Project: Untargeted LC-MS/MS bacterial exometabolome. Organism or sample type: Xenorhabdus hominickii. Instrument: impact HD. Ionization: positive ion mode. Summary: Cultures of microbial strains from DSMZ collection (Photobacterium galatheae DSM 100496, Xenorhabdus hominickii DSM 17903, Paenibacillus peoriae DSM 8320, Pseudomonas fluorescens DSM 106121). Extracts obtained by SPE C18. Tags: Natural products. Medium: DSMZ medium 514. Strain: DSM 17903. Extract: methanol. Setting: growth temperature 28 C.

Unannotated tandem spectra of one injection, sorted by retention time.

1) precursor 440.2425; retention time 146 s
{"x": [155.047, 127.048, 173.061, 116.029, 325.172, 183.119, 240.148, 156.050, 268.146, 250.133, 70.013, 128.051, 440.244], "relInt": [999, 657, 299, 118, 110, 107, 96, 91, 89, 82, 78, 50, 45]}

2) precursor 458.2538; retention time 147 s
{"x": [189.058, 86.012, 86.048, 157.064, 190.062, 286.122, 171.045, 155.048, 129.064, 173.061, 127.048], "relInt": [999, 150, 133, 85, 84, 52, 47, 44, 44, 44, 42]}

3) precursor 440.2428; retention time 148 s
{"x": [155.047, 127.047, 173.061, 116.029, 183.120, 268.146, 325.173, 156.050, 240.148, 70.013, 250.133, 128.050, 440.244], "relInt": [999, 720, 315, 127, 120, 104, 99, 98, 96, 91, 83, 56, 42]}

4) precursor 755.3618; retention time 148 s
{"x": [585.251, 415.173, 171.045, 260.103, 586.253, 318.115, 755.363, 416.176, 155.047, 268.110, 399.180, 86.012, 472.198, 189.058, 244.106, 127.047, 587.256, 511.247, 245.092, 753.384, 410.230, 398.194], "relInt": [999, 793, 325, 316, 294, 175, 172, 172, 137, 115, 105, 95, 92, 91, 73, 71, 67, 65, 65, 64, 63, 62]}

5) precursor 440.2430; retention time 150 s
{"x": [155.047, 127.047, 173.061, 183.120, 116.029, 325.172, 70.013, 156.051, 268.146, 240.148, 250.133, 86.048, 128.050, 440.241], "relInt": [999, 739, 324, 124, 119, 111, 110, 97, 94, 80, 72, 64, 59, 45]}

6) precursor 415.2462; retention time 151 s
{"x": [116.029, 86.049, 183.082, 201.096, 173.097, 159.080, 72.029, 70.013, 282.163, 127.047, 215.114, 129.064, 110.029, 143.083, 171.044, 202.099, 184.086, 187.080, 120.039, 86.011, 155.049, 143.046], "relInt": [999, 795, 733, 675, 507, 375, 361, 275, 270, 174, 151, 126, 119, 116, 98, 95, 88, 84, 84, 76, 70, 54]}

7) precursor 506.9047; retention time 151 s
{"x": [143.082, 171.045, 156.043, 272.104, 485.266, 213.073, 86.048, 400.173, 382.162, 254.092, 86.012, 396.180, 143.045, 462.196, 338.138, 226.095, 171.081, 318.097, 343.147, 110.029, 230.090, 398.194], "relInt": [999, 512, 413, 392, 370, 354, 338, 327, 322, 308, 285, 278, 259, 156, 155, 144, 143, 142, 133, 132, 126, 121]}

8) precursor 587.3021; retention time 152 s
{"x": [318.114, 171.045, 319.117, 86.012, 189.058, 143.045, 205.055, 86.048, 270.125, 143.082, 286.121, 157.063, 155.048, 416.203, 587.303, 268.111, 127.047, 300.102], "relInt": [999, 326, 169, 154, 138, 117, 96, 89, 85, 75, 69, 57, 57, 45, 45, 43, 43, 42]}

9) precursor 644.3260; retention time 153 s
{"x": [189.058, 212.077, 327.152, 343.148, 428.242, 187.042, 456.239, 255.113, 286.121, 357.163, 184.078, 86.048, 171.045, 230.090, 354.190, 159.043, 328.155, 213.077, 227.115, 310.125, 244.070, 429.246], "relInt": [999, 973, 743, 491, 410, 404, 332, 254, 240, 178, 170, 163, 142, 138, 137, 136, 133, 132, 111, 109, 100, 95]}

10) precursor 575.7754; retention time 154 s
{"x": [509.231, 472.199, 302.118, 171.045, 143.081, 510.235, 155.048, 473.200, 284.106, 339.153, 397.163, 481.235, 70.013, 227.078, 127.047, 471.215, 268.110, 438.191, 396.178, 143.045, 359.146, 410.231], "relInt": [999, 935, 613, 496, 351, 289, 268, 267, 265, 261, 252, 227, 197, 196, 192, 190, 182, 175, 154, 152, 151, 145]}

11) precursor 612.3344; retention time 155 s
{"x": [442.223, 272.141, 339.189, 443.226, 367.186, 171.045, 169.102, 329.167, 197.101, 268.109, 155.047, 254.129, 273.145, 340.192, 143.082, 368.189], "relInt": [999, 439, 280, 241, 237, 198, 170, 128, 121, 101, 82, 70, 64, 55, 52, 49]}

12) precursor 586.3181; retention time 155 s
{"x": [171.045, 270.125, 416.205, 242.127, 341.169, 417.209, 143.082, 143.045, 271.129, 440.243, 313.172, 188.074, 412.246, 171.081, 86.012, 172.048, 342.171, 147.041, 327.152, 246.123, 243.131, 483.288], "relInt": [999, 847, 810, 419, 400, 175, 158, 147, 129, 128, 125, 119, 115, 95, 91, 89, 82, 80, 74, 66, 58, 51]}

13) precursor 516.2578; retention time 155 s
{"x": [442.721, 120.040, 443.223, 171.045, 301.171, 86.012, 244.143, 372.213, 143.045, 516.259, 242.091, 261.103, 233.105, 129.063, 443.723, 437.201, 155.048, 127.048, 357.129, 352.159, 226.131, 147.077], "relInt": [999, 775, 586, 481, 354, 343, 290, 274, 260, 218, 193, 193, 151, 145, 141, 139, 118, 105, 94, 82, 78, 76]}

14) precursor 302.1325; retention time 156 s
{"x": [159.058, 132.043, 170.028, 130.026, 160.062, 142.029, 144.044, 114.013, 116.029], "relInt": [999, 373, 159, 124, 95, 89, 87, 76, 66]}

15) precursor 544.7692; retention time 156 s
{"x": [442.721, 443.223, 177.072, 120.040, 171.045, 301.170, 86.012, 143.045, 244.143, 372.213, 443.724, 528.312, 242.091, 357.129, 485.230, 205.071, 155.048, 178.075, 127.047, 129.063, 529.316], "relInt": [999, 491, 443, 293, 267, 196, 167, 165, 153, 147, 133, 127, 110, 89, 59, 54, 53, 51, 46, 46, 41]}

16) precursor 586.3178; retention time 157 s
{"x": [171.045, 270.125, 416.205, 242.128, 341.168, 143.046, 143.082, 189.057, 155.047, 86.012, 271.128, 417.208, 313.170, 172.048, 286.121, 171.081, 412.247, 344.167, 127.047, 188.074, 86.048, 229.130], "relInt": [999, 643, 559, 368, 355, 211, 209, 202, 172, 153, 141, 130, 124, 117, 112, 106, 105, 103, 100, 99, 87, 82]}

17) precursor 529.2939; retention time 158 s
{"x": [171.044, 359.181, 270.125, 143.081, 242.128, 143.045, 173.060, 86.048, 157.063, 86.012, 116.029, 360.184, 189.094, 129.064, 70.013, 172.048, 155.048, 271.128, 127.047, 171.081, 189.057, 246.123], "relInt": [999, 631, 433, 395, 274, 223, 188, 148, 148, 145, 139, 128, 123, 108, 99, 96, 96, 78, 72, 71, 67, 65]}

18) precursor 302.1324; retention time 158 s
{"x": [159.058, 132.042, 170.028, 130.027, 160.061, 144.044, 142.028, 114.013, 116.030], "relInt": [999, 368, 144, 143, 92, 91, 83, 67, 62]}

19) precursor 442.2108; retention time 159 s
{"x": [203.076, 245.054, 110.028, 217.057, 116.029, 253.108, 102.010, 140.034, 235.096, 129.063, 86.048, 83.996, 227.042, 185.063, 199.044, 231.074, 181.030, 156.044, 244.107, 74.009, 251.128, 101.027], "relInt": [999, 867, 835, 684, 643, 483, 481, 441, 420, 387, 357, 348, 318, 269, 265, 257, 250, 211, 192, 177, 166, 165]}

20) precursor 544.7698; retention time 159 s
{"x": [442.721, 443.223, 177.071, 171.045, 120.040, 86.012, 301.170, 143.046, 372.212, 244.143, 528.310, 242.092, 443.724, 155.047, 357.129, 129.064, 205.071, 178.075, 414.154, 127.047, 229.131, 485.227], "relInt": [999, 496, 449, 312, 302, 220, 201, 196, 176, 161, 144, 144, 131, 86, 83, 81, 79, 72, 64, 49, 49, 46]}

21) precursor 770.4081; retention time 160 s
{"x": [415.210, 399.214, 284.142, 639.347, 171.045, 229.130, 155.047, 285.140, 417.172, 356.181, 770.409, 328.183, 416.212, 173.061, 400.217, 127.048, 543.251, 640.349, 628.303, 412.209, 226.094, 116.029], "relInt": [999, 955, 634, 469, 466, 342, 310, 269, 269, 262, 261, 253, 239, 233, 211, 178, 174, 171, 168, 151, 151, 145]}

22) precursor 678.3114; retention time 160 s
{"x": [678.312, 531.238, 242.091, 357.128, 171.045, 318.129, 361.173, 155.047, 120.040, 389.173, 261.103, 532.241, 504.205, 233.105, 290.117, 86.012, 127.048, 513.227, 214.092, 143.045, 414.153, 244.106], "relInt": [999, 772, 575, 431, 417, 294, 292, 265, 262, 256, 242, 216, 200, 196, 194, 183, 133, 128, 122, 112, 108, 106]}

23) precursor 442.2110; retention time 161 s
{"x": [203.076, 110.029, 245.055, 217.057, 116.030, 140.034, 102.011, 253.109, 235.096, 129.064, 86.049, 83.996, 227.042, 185.063, 199.044, 181.031, 156.043, 74.009, 231.074, 101.026, 251.129, 244.106], "relInt": [999, 798, 758, 609, 548, 414, 407, 393, 392, 378, 321, 317, 280, 268, 254, 245, 189, 186, 182, 172, 165, 159]}

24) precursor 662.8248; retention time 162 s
{"x": [662.826, 525.270, 203.075, 527.278, 545.291, 155.048, 493.272, 550.295, 116.029, 173.061, 231.075, 171.044, 383.217, 127.047, 440.240, 414.189, 660.353, 183.119, 253.109, 346.111, 110.029, 226.094], "relInt": [999, 897, 787, 654, 611, 594, 579, 465, 453, 453, 445, 417, 411, 410, 395, 392, 376, 330, 325, 316, 310, 286]}

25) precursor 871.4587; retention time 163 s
{"x": [683.375, 871.460, 513.262, 701.350, 684.377, 655.378, 485.266, 570.288, 189.058, 665.363, 495.251, 400.173, 702.354, 343.148, 272.105, 514.266, 552.276, 417.199, 656.383, 254.093, 382.162, 685.380], "relInt": [999, 574, 546, 501, 392, 371, 345, 282, 272, 238, 199, 190, 180, 160, 159, 149, 136, 133, 124, 110, 103, 94]}

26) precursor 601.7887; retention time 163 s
{"x": [508.753, 509.254, 414.226, 286.085, 159.043, 171.045, 509.756, 86.012, 187.042, 244.143, 415.229, 141.029, 143.045, 371.181, 399.177, 301.169, 155.047, 287.089, 510.258, 102.011, 508.260, 561.301], "relInt": [999, 627, 513, 357, 296, 201, 185, 160, 150, 136, 129, 123, 120, 114, 73, 72, 64, 54, 52, 51, 50, 45]}

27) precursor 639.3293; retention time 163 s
{"x": [496.758, 497.259, 612.309, 171.045, 411.719, 555.286, 353.204, 497.761, 86.048, 183.119, 412.221, 155.048, 613.313, 286.122, 229.131, 258.123, 381.202, 399.214, 86.013, 639.333, 268.110, 143.045], "relInt": [999, 624, 466, 238, 221, 191, 173, 168, 165, 162, 153, 142, 135, 124, 118, 114, 104, 104, 87, 84, 71, 69]}

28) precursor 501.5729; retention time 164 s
{"x": [143.082, 171.045, 156.043, 86.049, 213.072, 86.012, 143.045, 272.105, 485.266, 254.091, 256.145, 382.163, 400.174, 446.199, 145.061, 155.048, 171.082, 110.029, 228.075, 357.176, 189.058, 199.116], "relInt": [999, 827, 585, 432, 416, 370, 346, 342, 331, 287, 274, 269, 265, 215, 177, 175, 170, 165, 160, 160, 150, 148]}

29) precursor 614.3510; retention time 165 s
{"x": [189.058, 313.171, 398.267, 327.188, 426.263, 157.063, 129.064, 225.135, 299.191, 256.144, 197.137, 324.214, 285.174, 399.270, 314.175, 228.110, 214.093, 190.061, 211.118, 427.267, 328.191, 174.093], "relInt": [999, 678, 472, 359, 321, 310, 228, 218, 188, 176, 159, 138, 138, 125, 124, 116, 116, 90, 90, 83, 73, 66]}

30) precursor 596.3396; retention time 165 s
{"x": [155.047, 272.141, 127.047, 329.168, 596.340, 254.129, 169.102, 197.100, 226.131, 325.173, 268.146, 183.119, 521.304, 250.134, 156.050, 171.045, 70.013, 240.148, 330.170, 493.311, 273.144, 120.041], "relInt": [999, 469, 420, 389, 385, 234, 148, 146, 144, 132, 113, 98, 92, 83, 83, 81, 80, 78, 73, 70, 65, 62]}
